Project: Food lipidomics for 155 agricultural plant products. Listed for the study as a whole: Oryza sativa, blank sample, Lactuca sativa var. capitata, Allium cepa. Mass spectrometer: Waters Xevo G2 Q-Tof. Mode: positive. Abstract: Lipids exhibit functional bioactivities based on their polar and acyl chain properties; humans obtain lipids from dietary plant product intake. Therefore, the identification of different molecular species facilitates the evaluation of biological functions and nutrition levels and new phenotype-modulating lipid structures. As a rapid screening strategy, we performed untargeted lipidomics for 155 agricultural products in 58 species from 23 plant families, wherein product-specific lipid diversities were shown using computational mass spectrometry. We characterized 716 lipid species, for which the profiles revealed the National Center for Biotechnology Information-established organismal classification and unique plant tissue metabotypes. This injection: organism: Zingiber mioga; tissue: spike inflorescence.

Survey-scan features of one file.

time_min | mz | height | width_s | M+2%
12.66 | 151.1235 | 3.6e2 | 2 | -
12.66 | 157.1367 | 3.3e2 | 2 | -
12.67 | 713.4993 | 5.2e2 | 2 | -
12.67 | 142.1249 | 3.8e2 | 1 | -
12.67 | 695.4732 | 3.8e2 | 2 | -
12.67 | 188.9557 | 9.5e2 | 4 | -
12.67 | 125.1081 | 5.9e2 | 10 | -
12.67 | 155.1193 | 3.6e2 | 4 | -
12.68 | 170.1297 | 1.6e3 | 15 | -
12.68 | 149.9339 | 8.8e2 | 3 | -
12.69 | 716.5225 | 6.9e2 | 3 | -
12.69 | 147.9309 | 1.1e3 | 3 | -
12.69 | 691.5158 | 6.8e2 | 5 | -
12.69 | 695.4572 | 5.3e2 | 4 | -
12.69 | 301.2167 | 4.6e2 | 6 | -
12.70 | 128.1065 | 4.9e2 | 2 | -
12.71 | 169.1325 | 8.0e2 | 2 | -
12.71 | 183.1513 | 4.1e2 | 4 | -
12.72 | 149.0217 | 5.2e2 | 2 | -
12.72 | 671.4661 | 3.7e2 | 2 | -
12.74 | 716.5140 | 4.9e2 | 4 | -
12.74 | 169.1346 | 7.7e2 | 2 | -
12.74 | 712.4979 | 4.7e2 | 1 | -
12.74 | 715.5109 | 4.1e2 | 5 | -
12.74 | 183.1580 | 3.3e2 | 2 | -
12.75 | 391.2806 | 5.8e2 | 3 | -
12.75 | 718.5375 | 3.6e2 | 5 | -
12.76 | 129.1047 | 4.7e2 | 2 | -
12.76 | 690.4994 | 1.2e3 | 2 | -
12.76 | 714.5076 | 1.2e3 | 4 | -
12.76 | 697.4560 | 4.9e2 | 1 | -
12.77 | 111.0888 | 7.2e2 | 1 | -
12.77 | 169.1368 | 5.9e2 | 2 | -
12.77 | 171.1507 | 8.2e2 | 1 | -
12.78 | 149.0199 | 3.3e2 | 2 | -
12.78 | 690.5066 | 1.2e3 | 9 | -
12.78 | 125.1069 | 4.5e2 | 9 | -
12.78 | 691.5008 | 4.1e2 | 2 | -
12.79 | 692.5198 | 4.2e2 | 5 | -
12.79 | 118.0882 | 4.1e2 | 2 | -
12.79 | 139.1236 | 6.7e2 | 1 | -
12.79 | 128.1068 | 4.5e2 | 2 | -
12.79 | 715.5096 | 4.5e2 | 4 | -
12.80 | 111.0921 | 5.4e2 | 6 | -
12.81 | 697.4723 | 3.9e2 | 4 | -
12.81 | 114.0926 | 3.3e2 | 3 | -
12.81 | 190.9585 | 8.8e2 | 10 | -
12.81 | 169.1339 | 7.8e2 | 4 | -
12.82 | 149.0255 | 5.1e2 | 3 | -
12.82 | 900.8085 | 4.1e2 | 2 | -
12.83 | 688.4856 | 7.8e2 | 5 | -
12.83 | 716.5080 | 3.4e2 | 2 | -
12.84 | 188.9557 | 1.1e3 | 3 | -
12.84 | 782.5788 | 5.6e2 | 2 | -
12.84 | 149.0213 | 4.3e2 | 2 | -
12.84 | 171.1501 | 5.4e2 | 3 | -
12.86 | 692.5229 | 3.6e2 | 4 | -
12.87 | 780.5440 | 1.9e3 | 2 | -
12.87 | 300.2326 | 7.6e2 | 2 | -
12.87 | 171.1465 | 6.4e2 | 7 | -
12.87 | 716.5201 | 5.6e2 | 4 | -
12.87 | 575.4945 | 4.6e2 | 3 | -
12.87 | 758.5803 | 4.7e2 | 3 | -
12.87 | 125.1101 | 3.4e2 | 3 | -
12.88 | 128.1065 | 3.6e2 | 2 | -
12.89 | 188.9556 | 7.5e2 | 2 | -
12.89 | 718.5445 | 5.4e2 | 1 | -
12.90 | 715.4992 | 4.6e2 | 3 | -
12.92 | 171.1495 | 6.4e2 | 3 | -
12.93 | 188.9610 | 5.1e2 | 3 | -
12.93 | 758.5641 | 4.7e2 | 2 | -
12.93 | 111.0924 | 3.6e2 | 2 | -
12.94 | 207.1609 | 5.0e2 | 3 | -
12.94 | 171.1432 | 8.0e2 | 1 | -
12.95 | 171.1301 | 3.3e2 | 2 | -
12.95 | 691.5025 | 4.1e2 | 2 | -
12.95 | 688.4938 | 3.7e2 | 3 | -
12.95 | 186.0442 | 3.4e2 | 2 | -
12.96 | 170.1290 | 9.1e2 | 4 | -
12.96 | 188.9563 | 7.5e2 | 3 | -
12.96 | 170.1252 | 6.0e2 | 2 | -
12.96 | 118.0873 | 4.5e2 | 3 | -
12.97 | 714.5033 | 5.6e2 | 3 | -
12.97 | 149.0247 | 4.1e2 | 2 | -
12.98 | 129.1007 | 3.3e2 | 3 | -
12.98 | 190.9594 | 6.5e2 | 4 | -
13.00 | 203.0328 | 3.8e2 | 2 | -
13.00 | 111.0917 | 3.6e2 | 2 | -
13.01 | 688.4846 | 3.6e2 | 3 | -
13.01 | 188.9585 | 7.2e2 | 4 | -
13.02 | 690.5007 | 4.8e2 | 3 | -
13.02 | 200.0598 | 4.9e2 | 2 | -
13.03 | 190.9568 | 8.5e2 | 3 | -
13.04 | 170.1256 | 6.8e2 | 4 | -
13.04 | 186.0461 | 3.3e2 | 2 | -
13.07 | 190.9532 | 6.1e2 | 3 | -
13.08 | 186.0382 | 3.5e2 | 2 | -
13.08 | 200.0594 | 4.4e2 | 1 | -
13.09 | 170.1310 | 5.6e2 | 3 | -
13.09 | 149.9282 | 1.0e3 | 3 | -
